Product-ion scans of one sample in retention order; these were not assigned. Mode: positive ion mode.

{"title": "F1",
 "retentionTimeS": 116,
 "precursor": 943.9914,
 "peak_mz": [944.000, 677.971, 448.092, 500.947, 767.170, 354.879, 704.000, 625.982, 511.219, 730.086, 661.198, 621.117, 622.301, 832.924, 565.958, 491.023, 655.969, 657.295],
 "abundance": [100, 11, 6, 5, 4, 4, 4, 4, 4, 3, 3, 2, 2, 2, 2, 2, 1, 1]}

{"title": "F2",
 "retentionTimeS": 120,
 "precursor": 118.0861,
 "peak_mz": [118.084, 99.104],
 "abundance": [100, 13]}

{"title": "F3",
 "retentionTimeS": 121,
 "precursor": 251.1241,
 "peak_mz": [251.122, 163.083, 229.984, 95.050, 167.108, 177.055, 245.957, 218.018, 196.994, 217.107, 235.132, 249.235, 178.003],
 "abundance": [100, 14, 10, 10, 8, 8, 7, 6, 6, 5, 3, 3, 2]}

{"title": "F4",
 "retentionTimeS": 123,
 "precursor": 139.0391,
 "peak_mz": [139.038, 111.077],
 "abundance": [100, 11]}

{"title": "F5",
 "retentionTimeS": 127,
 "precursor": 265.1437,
 "peak_mz": [265.145, 169.099],
 "abundance": [100, 23]}

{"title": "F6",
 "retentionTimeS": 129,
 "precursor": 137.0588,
 "peak_mz": [137.058, 122.036],
 "abundance": [100, 10]}

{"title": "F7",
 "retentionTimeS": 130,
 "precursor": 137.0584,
 "peak_mz": [137.060, 137.098],
 "abundance": [100, 18]}

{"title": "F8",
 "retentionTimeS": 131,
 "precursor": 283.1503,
 "peak_mz": [173.088, 267.167, 265.253, 225.101, 265.145, 179.179, 243.232, 225.220, 247.242, 209.111, 281.144, 113.131, 209.072, 177.163, 281.240, 281.186, 261.069, 226.219, 97.106, 249.111, 279.914],
 "abundance": [100, 82, 73, 66, 61, 60, 58, 56, 56, 55, 55, 54, 53, 44, 41, 37, 31, 26, 23, 23, 19]}

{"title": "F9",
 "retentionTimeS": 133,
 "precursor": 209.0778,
 "peak_mz": [209.075, 194.056, 195.065, 95.044, 127.077, 162.030, 141.070, 192.108, 99.071, 175.158, 175.193, 157.059],
 "abundance": [100, 35, 33, 20, 20, 19, 18, 15, 13, 8, 6, 5]}

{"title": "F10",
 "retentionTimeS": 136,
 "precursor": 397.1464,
 "peak_mz": [397.146, 167.071, 221.130, 367.224, 234.089, 151.075, 239.108, 273.044, 337.107, 195.103, 125.059, 347.228, 395.165, 185.078, 395.106, 221.071, 334.316],
 "abundance": [100, 65, 31, 24, 22, 21, 18, 18, 18, 15, 13, 13, 12, 12, 11, 6, 4]}

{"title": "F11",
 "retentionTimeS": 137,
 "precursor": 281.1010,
 "peak_mz": [281.098, 185.078, 263.086, 186.088, 263.130, 221.087, 261.220, 165.160, 205.120, 204.072, 227.119, 147.083, 279.120, 208.064, 279.204, 263.231, 222.081, 259.994, 265.140, 268.064, 265.106, 176.079],
 "abundance": [100, 75, 72, 41, 28, 26, 23, 23, 23, 22, 21, 21, 21, 20, 20, 18, 18, 18, 18, 18, 18, 17]}

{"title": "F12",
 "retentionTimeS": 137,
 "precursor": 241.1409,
 "peak_mz": [241.141, 138.065, 223.092, 224.206, 199.093, 181.128, 151.068, 185.157, 223.151, 139.073, 224.987, 171.137, 223.172],
 "abundance": [100, 17, 15, 15, 13, 13, 11, 11, 11, 10, 10, 9, 8]}

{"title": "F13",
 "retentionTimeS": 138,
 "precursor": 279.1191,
 "peak_mz": [279.123, 105.071, 149.027, 218.123, 262.088, 203.086, 223.106, 221.068, 274.126, 116.983, 245.175, 263.095, 261.219, 241.033, 277.101, 139.039, 225.105, 209.158],
 "abundance": [100, 24, 21, 20, 19, 17, 17, 16, 16, 15, 15, 15, 15, 13, 13, 13, 11, 10]}

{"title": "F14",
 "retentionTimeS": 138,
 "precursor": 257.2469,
 "peak_mz": [137.059, 111.082, 183.107, 193.094, 198.070, 85.024, 193.124, 139.110, 165.093, 239.206, 159.075, 133.067, 105.069, 181.088, 153.130, 229.095, 149.061, 107.085, 241.207, 145.047, 197.078, 101.071],
 "abundance": [100, 44, 42, 41, 40, 39, 39, 37, 36, 34, 33, 32, 30, 30, 29, 23, 19, 17, 16, 14, 11, 9]}

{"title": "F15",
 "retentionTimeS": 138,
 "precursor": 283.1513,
 "peak_mz": [283.149, 265.150, 238.022, 281.138, 241.027, 225.075, 243.232, 263.164, 113.023, 225.109, 152.105, 131.083, 125.095, 265.254, 219.110, 223.097, 175.109, 208.104, 99.041, 177.160, 264.099, 281.232],
 "abundance": [100, 10, 8, 8, 7, 7, 7, 6, 6, 6, 6, 6, 5, 5, 5, 5, 5, 5, 5, 5, 4, 4]}

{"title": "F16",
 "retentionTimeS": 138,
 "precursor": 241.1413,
 "peak_mz": [241.140, 97.066, 115.080, 223.128, 165.094, 221.048, 93.067, 205.195, 177.088, 225.117, 193.929],
 "abundance": [100, 27, 25, 19, 17, 15, 14, 13, 11, 11, 10]}

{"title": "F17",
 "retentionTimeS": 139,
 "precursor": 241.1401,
 "peak_mz": [241.141, 181.965, 223.129, 125.095, 123.083, 143.109, 181.088, 197.115, 225.141, 205.199, 183.934, 171.113, 199.063, 224.103, 205.085],
 "abundance": [100, 11, 10, 10, 9, 9, 9, 9, 8, 8, 7, 7, 7, 7, 7]}

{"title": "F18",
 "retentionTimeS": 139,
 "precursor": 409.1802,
 "peak_mz": [409.184, 372.094, 359.241, 249.123, 236.093, 135.116, 241.155, 180.081, 223.091, 237.028, 242.143, 279.152, 352.131, 273.102, 390.117, 387.251, 407.150],
 "abundance": [100, 24, 19, 18, 17, 16, 16, 15, 15, 14, 14, 13, 11, 10, 6, 5, 4]}

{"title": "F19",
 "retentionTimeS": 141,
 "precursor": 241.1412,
 "peak_mz": [241.140, 154.096, 200.989, 239.033, 99.103, 142.099, 225.148, 223.126, 223.094, 177.091, 213.148, 197.075],
 "abundance": [100, 13, 10, 10, 9, 8, 8, 7, 6, 5, 5, 3]}

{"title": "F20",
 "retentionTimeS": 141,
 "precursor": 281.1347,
 "peak_mz": [281.134, 258.087, 279.121, 122.075, 279.225, 265.135, 92.057, 111.076, 166.120, 245.112, 155.100, 263.232, 223.105, 234.022, 211.999, 263.121, 149.130, 113.075],
 "abundance": [100, 12, 10, 9, 9, 9, 8, 8, 7, 7, 7, 7, 6, 6, 5, 5, 4, 1]}

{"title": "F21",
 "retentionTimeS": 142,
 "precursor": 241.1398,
 "peak_mz": [241.139, 153.139, 123.083, 127.153, 200.200, 212.094, 207.142, 222.178, 181.053, 219.926, 155.064, 137.009, 223.124, 225.060],
 "abundance": [100, 17, 17, 13, 11, 10, 9, 9, 9, 9, 8, 8, 7, 3]}

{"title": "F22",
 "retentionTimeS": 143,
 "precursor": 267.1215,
 "peak_mz": [249.111, 250.111, 176.078, 95.090, 161.089, 249.076, 241.108, 159.087, 265.186, 173.060, 167.079, 187.086, 159.119, 133.086, 205.075, 217.041, 265.146, 171.072, 209.126, 207.064, 265.215, 191.090],
 "abundance": [100, 59, 20, 19, 18, 17, 16, 14, 14, 14, 13, 13, 13, 12, 12, 12, 12, 11, 11, 11, 11, 9]}

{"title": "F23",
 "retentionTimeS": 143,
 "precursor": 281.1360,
 "peak_mz": [281.135, 263.125, 125.023, 227.204, 155.183, 169.097, 264.253, 265.152, 121.100, 240.019, 222.989, 122.946, 223.199, 223.127, 279.123, 123.043, 211.170, 264.177],
 "abundance": [100, 18, 16, 12, 12, 12, 11, 11, 10, 10, 8, 7, 7, 7, 7, 6, 6, 5]}

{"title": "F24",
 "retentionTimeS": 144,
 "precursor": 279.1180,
 "peak_mz": [279.120, 261.222, 160.112, 262.162, 194.989, 131.071, 149.010, 109.063, 133.047, 225.141, 263.087, 189.090, 245.145, 257.287],
 "abundance": [100, 13, 11, 11, 11, 10, 10, 9, 9, 9, 7, 6, 6, 3]}

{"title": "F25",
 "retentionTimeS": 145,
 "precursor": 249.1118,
 "peak_mz": [249.109, 99.046, 107.050, 161.062, 233.011, 233.107, 157.048, 207.109, 167.069, 219.922, 97.027, 232.067, 204.074, 192.991, 213.040, 160.084, 195.101, 115.040, 216.069, 231.105, 241.303],
 "abundance": [100, 7, 7, 6, 5, 5, 5, 5, 5, 5, 5, 5, 5, 4, 4, 4, 4, 3, 2, 1, 1]}

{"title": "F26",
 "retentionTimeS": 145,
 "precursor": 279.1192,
 "peak_mz": [279.122, 191.081, 263.037, 233.128, 237.110, 129.090, 243.153, 277.114, 237.045, 206.101, 204.075, 193.080, 166.081, 277.179, 206.764],
 "abundance": [100, 10, 9, 9, 8, 7, 6, 6, 6, 6, 6, 6, 4, 3, 2]}

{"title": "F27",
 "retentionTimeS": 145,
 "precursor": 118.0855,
 "peak_mz": [118.087, 118.120, 117.113, 118.046],
 "abundance": [100, 47, 19, 16]}

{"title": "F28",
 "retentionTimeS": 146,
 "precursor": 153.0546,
 "peak_mz": [153.052, 106.991, 93.034, 126.065, 125.062, 125.098, 125.006],
 "abundance": [100, 16, 13, 12, 11, 10, 9]}

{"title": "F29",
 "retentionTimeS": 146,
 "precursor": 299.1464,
 "peak_mz": [299.145, 275.262, 239.232, 127.036, 83.074, 110.104, 221.062, 247.135, 186.094, 221.030, 200.018, 149.061, 265.148, 133.044, 204.068, 257.254, 203.069, 297.165, 263.111, 203.119, 167.145, 185.099],
 "abundance": [100, 30, 28, 26, 24, 23, 22, 22, 22, 22, 21, 20, 20, 20, 19, 19, 18, 18, 17, 17, 16, 16]}

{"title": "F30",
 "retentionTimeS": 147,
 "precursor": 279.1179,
 "peak_mz": [99.042, 149.017, 239.032, 243.158, 173.091, 97.077, 277.172, 173.131, 144.078, 244.990, 165.089, 191.085, 179.084, 213.069, 277.221, 207.136, 274.144, 225.141, 277.100],
 "abundance": [100, 71, 70, 63, 60, 55, 54, 49, 47, 46, 44, 44, 40, 40, 38, 35, 34, 27, 13]}

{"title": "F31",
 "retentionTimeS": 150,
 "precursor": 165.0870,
 "peak_mz": [165.090, 149.111, 106.789, 132.220],
 "abundance": [100, 25, 8, 6]}

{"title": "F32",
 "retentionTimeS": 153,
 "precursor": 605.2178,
 "peak_mz": [605.213, 109.033, 291.122, 233.046, 197.077, 295.149, 309.133, 195.138, 293.042, 261.024, 315.113, 421.088, 267.159, 499.141, 323.147, 281.129, 503.147, 259.168, 255.961, 351.134, 445.136, 355.216],
 "abundance": [100, 14, 11, 10, 9, 9, 8, 8, 8, 7, 7, 7, 6, 6, 6, 6, 6, 5, 5, 5, 5, 5]}

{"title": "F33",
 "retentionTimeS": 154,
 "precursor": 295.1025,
 "peak_mz": [133.048, 97.030, 127.035, 145.050, 115.042, 277.087, 99.049, 135.056, 211.071, 103.035, 123.041, 259.085, 172.067, 173.101, 239.138, 147.082, 169.044, 223.058, 87.039, 216.067, 277.139, 229.072],
 "abundance": [100, 56, 39, 35, 33, 31, 30, 30, 26, 24, 24, 23, 22, 20, 20, 20, 19, 18, 17, 17, 17, 16]}

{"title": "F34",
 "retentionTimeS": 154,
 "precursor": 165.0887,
 "peak_mz": [165.090, 137.098],
 "abundance": [100, 27]}

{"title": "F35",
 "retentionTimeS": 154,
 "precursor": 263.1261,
 "peak_mz": [203.070, 245.118, 209.154, 203.102, 185.104, 145.065, 187.072, 127.153, 146.071, 221.130, 247.723, 159.078, 221.087, 245.145, 127.095, 187.107, 127.068, 173.055, 222.084, 191.143, 238.923],
 "abundance": [100, 81, 67, 41, 34, 33, 30, 26, 22, 21, 19, 18, 18, 17, 16, 15, 14, 12, 12, 11, 10]}

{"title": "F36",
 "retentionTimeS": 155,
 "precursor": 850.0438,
 "peak_mz": [808.001, 850.049, 675.981, 809.011, 543.968, 236.967, 227.927, 267.157, 747.987, 411.930, 289.967, 299.142, 550.159, 655.976, 297.932, 583.959, 217.972, 239.088, 390.052, 247.006, 605.235, 676.971],
 "abundance": [100, 25, 21, 8, 6, 5, 5, 5, 5, 5, 5, 4, 4, 4, 4, 4, 4, 4, 4, 4, 4, 4]}

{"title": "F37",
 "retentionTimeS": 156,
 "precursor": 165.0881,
 "peak_mz": [165.091, 125.096, 137.121, 138.051],
 "abundance": [100, 28, 27, 21]}

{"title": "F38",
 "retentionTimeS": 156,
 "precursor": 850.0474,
 "peak_mz": [808.002, 850.052, 808.994, 675.985, 246.917, 563.978, 245.937, 605.236, 431.952, 225.930, 319.933, 451.945, 676.987, 299.917, 543.942, 523.957, 248.914, 449.953, 189.088, 318.934, 810.010, 257.139],
 "abundance": [100, 36, 20, 11, 9, 9, 8, 7, 7, 6, 6, 6, 6, 5, 5, 5, 5, 4, 4, 4, 4, 4]}

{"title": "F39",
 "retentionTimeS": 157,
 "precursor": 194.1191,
 "peak_mz": [161.061, 135.116, 177.094, 177.113, 101.062, 152.081],
 "abundance": [100, 28, 26, 21, 20, 19]}

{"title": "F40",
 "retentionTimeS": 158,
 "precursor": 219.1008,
 "peak_mz": [219.099, 189.091, 174.064, 175.070, 200.965, 161.055, 202.090, 160.082],
 "abundance": [100, 18, 17, 12, 7, 6, 6, 5]}

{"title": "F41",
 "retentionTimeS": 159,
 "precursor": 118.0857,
 "peak_mz": [118.086, 106.040],
 "abundance": [100, 4]}

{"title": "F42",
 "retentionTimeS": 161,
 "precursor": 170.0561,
 "peak_mz": [170.060, 95.049, 151.114, 152.097, 127.113, 112.956],
 "abundance": [100, 23, 22, 20, 12, 5]}

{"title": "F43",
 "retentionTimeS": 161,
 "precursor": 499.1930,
 "peak_mz": [499.187, 225.108, 267.152, 303.140, 181.050, 167.069, 384.060, 207.065, 207.103, 418.114, 379.212, 273.100, 101.060, 249.109, 316.126, 270.186, 310.147, 497.275, 337.100, 245.077, 268.158, 469.196],
 "abundance": [100, 24, 24, 23, 22, 21, 20, 20, 19, 19, 19, 18, 18, 17, 16, 16, 15, 15, 14, 14, 14, 14]}

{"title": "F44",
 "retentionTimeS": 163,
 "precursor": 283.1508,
 "peak_mz": [283.152, 265.144, 281.139, 183.106, 243.223, 156.111, 223.136, 241.215, 99.041, 179.104, 267.157, 185.117, 219.138, 139.033, 174.966, 266.180, 125.131, 280.981, 233.154, 247.088, 252.079],
 "abundance": [100, 26, 23, 22, 20, 16, 16, 15, 12, 12, 11, 11, 11, 10, 10, 9, 7, 6, 5, 5, 4]}

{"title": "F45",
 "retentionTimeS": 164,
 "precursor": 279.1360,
 "peak_mz": [279.134, 211.069, 147.978, 221.075, 277.218, 149.020, 178.073, 144.079, 235.130, 115.052, 237.083, 237.145, 257.042, 177.054, 156.091, 173.093, 273.019, 167.076, 236.076, 225.093, 277.101, 131.046],
 "abundance": [100, 25, 8, 8, 7, 7, 6, 6, 6, 6, 6, 6, 6, 5, 5, 4, 4, 4, 4, 4, 3, 3]}

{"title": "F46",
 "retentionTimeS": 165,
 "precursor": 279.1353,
 "peak_mz": [235.064, 221.128, 245.114, 251.082, 195.063, 207.052, 221.075, 123.044, 149.007, 243.150, 218.145, 249.117, 137.096, 169.077, 194.075, 191.069, 263.129, 161.017, 227.005, 178.083],
 "abundance": [100, 88, 73, 72, 69, 67, 66, 62, 55, 54, 53, 52, 48, 47, 46, 41, 37, 34, 32, 18]}

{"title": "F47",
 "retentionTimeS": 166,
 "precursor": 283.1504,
 "peak_mz": [283.149, 265.146, 140.112, 129.064, 237.022, 251.121, 99.043, 156.010, 189.090, 266.087, 281.237, 182.051, 123.045, 261.240, 267.142, 281.188, 267.217, 95.088, 181.042, 265.256, 257.033, 167.138],
 "abundance": [100, 19, 19, 16, 15, 14, 13, 13, 13, 12, 12, 11, 11, 10, 9, 9, 8, 8, 8, 7, 7, 4]}

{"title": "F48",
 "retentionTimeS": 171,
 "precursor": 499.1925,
 "peak_mz": [181.049, 499.192, 343.097, 182.053, 354.152, 303.090, 260.142, 257.056, 175.081, 325.086, 97.027, 359.062, 399.189, 167.066, 280.964, 497.283, 497.147, 163.038, 209.078, 383.149, 299.058, 463.224],
 "abundance": [100, 17, 13, 11, 9, 9, 7, 7, 7, 5, 5, 5, 5, 5, 5, 5, 5, 4, 4, 4, 4, 4]}

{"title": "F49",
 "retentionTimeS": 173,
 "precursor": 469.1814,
 "peak_mz": [151.041, 253.142, 192.085, 467.271, 181.060, 129.068, 250.108, 263.173, 392.200, 223.101, 338.178, 467.229, 209.090, 268.153, 201.008, 175.085, 259.124, 339.124, 185.081, 262.137, 278.087, 191.079],
 "abundance": [100, 44, 39, 36, 33, 30, 30, 29, 29, 28, 28, 28, 27, 26, 26, 25, 25, 23, 22, 22, 22, 22]}

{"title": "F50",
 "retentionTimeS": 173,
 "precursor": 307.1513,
 "peak_mz": [307.150, 144.049, 172.969, 101.057, 215.129, 261.073, 289.146, 181.050, 279.005, 191.151, 251.124, 291.188, 260.152, 163.062, 265.987, 213.984, 245.139, 192.999, 194.123, 276.062, 249.115, 291.160],
 "abundance": [100, 8, 8, 7, 6, 6, 6, 6, 6, 5, 5, 5, 5, 5, 4, 4, 4, 4, 4, 3, 3, 2]}

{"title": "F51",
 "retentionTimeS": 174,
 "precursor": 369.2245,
 "peak_mz": [369.220, 367.210, 367.169, 208.146, 147.119, 163.078, 125.102, 350.208, 345.131, 349.214, 118.086, 170.014, 171.105, 207.061, 155.103, 211.046, 305.171, 327.185, 333.210, 353.154, 205.117, 293.170],
 "abundance": [100, 88, 19, 17, 15, 14, 12, 12, 11, 11, 10, 9, 9, 9, 8, 8, 8, 8, 8, 7, 6, 6]}

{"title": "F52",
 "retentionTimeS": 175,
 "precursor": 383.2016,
 "peak_mz": [383.207, 381.181, 181.050, 343.162, 365.197, 327.004, 181.109, 281.173, 252.073, 211.071, 251.047, 365.006, 327.078, 312.074, 240.126, 381.136, 253.029, 338.165, 349.068, 363.188, 307.115, 381.227],
 "abundance": [100, 62, 37, 20, 19, 18, 18, 18, 17, 14, 13, 13, 12, 12, 12, 12, 11, 11, 11, 9, 9, 9]}

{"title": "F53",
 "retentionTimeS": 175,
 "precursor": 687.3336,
 "peak_mz": [267.156, 268.153, 267.123, 401.159, 273.076, 181.051, 249.125, 541.115, 593.172, 685.214, 446.226, 327.133, 362.190, 409.159, 219.108, 576.032, 498.164, 293.145, 265.136, 332.975, 341.184, 182.048],
 "abundance": [100, 28, 17, 14, 11, 10, 9, 8, 7, 7, 7, 7, 7, 6, 6, 6, 6, 6, 6, 6, 6, 6]}

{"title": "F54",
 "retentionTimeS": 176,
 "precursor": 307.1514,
 "peak_mz": [307.149, 267.001, 289.135, 222.036, 273.138, 289.235, 278.041, 255.151, 221.022, 300.013, 260.214, 124.991, 267.050, 289.178, 152.999, 167.038, 171.067, 285.277, 273.171, 193.119],
 "abundance": [100, 9, 8, 8, 8, 8, 7, 5, 5, 5, 5, 4, 4, 4, 4, 3, 3, 2, 2, 2]}

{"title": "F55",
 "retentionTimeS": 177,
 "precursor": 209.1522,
 "peak_mz": [151.111, 153.096, 192.108, 123.080, 125.091, 175.118, 183.131, 191.149, 144.098, 191.106, 109.060, 178.099, 99.074, 120.086],
 "abundance": [100, 85, 84, 80, 78, 78, 66, 66, 63, 57, 56, 53, 52, 28]}

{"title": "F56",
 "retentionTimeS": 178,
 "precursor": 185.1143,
 "peak_mz": [185.114, 167.113, 181.125, 105.029, 163.116, 161.970, 107.048],
 "abundance": [100, 16, 15, 14, 13, 11, 4]}

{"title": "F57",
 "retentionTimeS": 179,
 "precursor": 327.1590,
 "peak_mz": [163.074, 325.199, 133.066, 295.124, 309.207, 137.052, 146.975, 203.100, 227.106, 231.141, 264.115, 123.081, 285.156, 309.112, 157.063, 177.095, 247.160, 105.068, 107.079, 205.138, 228.087, 229.098],
 "abundance": [100, 62, 48, 30, 29, 25, 25, 25, 24, 24, 23, 21, 21, 20, 20, 19, 19, 19, 19, 19, 19, 18]}

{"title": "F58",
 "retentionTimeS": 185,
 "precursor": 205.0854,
 "peak_mz": [173.059, 205.088, 159.080, 145.064, 117.068, 115.053, 155.056, 190.065, 120.932],
 "abundance": [100, 82, 21, 19, 16, 15, 11, 6, 5]}

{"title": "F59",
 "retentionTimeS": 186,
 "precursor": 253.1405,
 "peak_mz": [253.138, 161.090, 153.020, 219.214, 165.091, 171.038, 226.080, 169.157, 223.040, 167.002, 229.994, 235.127, 245.014],
 "abundance": [100, 10, 9, 9, 7, 7, 7, 6, 5, 5, 4, 3, 2]}

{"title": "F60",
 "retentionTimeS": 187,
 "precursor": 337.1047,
 "peak_mz": [337.107, 335.185, 277.144, 175.116, 190.060, 283.184, 179.108, 251.124, 313.203, 191.063, 253.172, 279.161, 237.105, 335.146, 247.125],
 "abundance": [100, 18, 11, 10, 10, 10, 9, 9, 8, 7, 7, 7, 6, 5, 3]}

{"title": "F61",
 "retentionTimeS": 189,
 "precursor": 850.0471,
 "peak_mz": [808.005, 850.054, 808.997, 675.981, 299.927, 245.934, 695.986, 471.960, 359.955, 319.939, 330.963, 236.958, 313.095, 181.045, 508.259, 547.181, 501.216, 372.992, 307.151, 497.171, 543.965, 227.928],
 "abundance": [100, 46, 23, 15, 11, 8, 8, 7, 6, 6, 6, 6, 6, 6, 6, 5, 5, 5, 5, 5, 5, 5]}

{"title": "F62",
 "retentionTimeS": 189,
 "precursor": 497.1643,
 "peak_mz": [497.159, 151.037, 181.050, 347.122, 495.296, 151.078, 167.073, 249.111, 463.242, 494.241, 351.159, 290.093, 299.040, 184.069, 343.098, 257.073, 297.123, 477.202, 282.151, 225.955, 281.156, 207.048],
 "abundance": [100, 56, 47, 29, 23, 22, 20, 19, 17, 17, 16, 15, 15, 14, 14, 14, 14, 14, 13, 13, 13, 13]}

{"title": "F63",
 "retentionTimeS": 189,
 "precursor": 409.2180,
 "peak_mz": [407.198, 389.194, 177.065, 234.155, 270.105, 137.056, 373.230, 183.099, 238.109, 161.091, 205.978, 292.186, 231.138, 307.181, 164.040, 246.988, 209.088, 373.173, 243.137, 130.122, 391.137, 345.206],
 "abundance": [100, 57, 41, 37, 36, 35, 34, 33, 33, 32, 30, 30, 30, 29, 28, 28, 27, 26, 25, 24, 22, 22]}

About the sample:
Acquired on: maXis
Study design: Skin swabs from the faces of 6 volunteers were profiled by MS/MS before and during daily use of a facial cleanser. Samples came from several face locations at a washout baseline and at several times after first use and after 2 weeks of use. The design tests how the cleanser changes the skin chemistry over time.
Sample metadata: run type: blank
Data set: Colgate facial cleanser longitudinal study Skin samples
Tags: Facial cleanser, skin, temporal
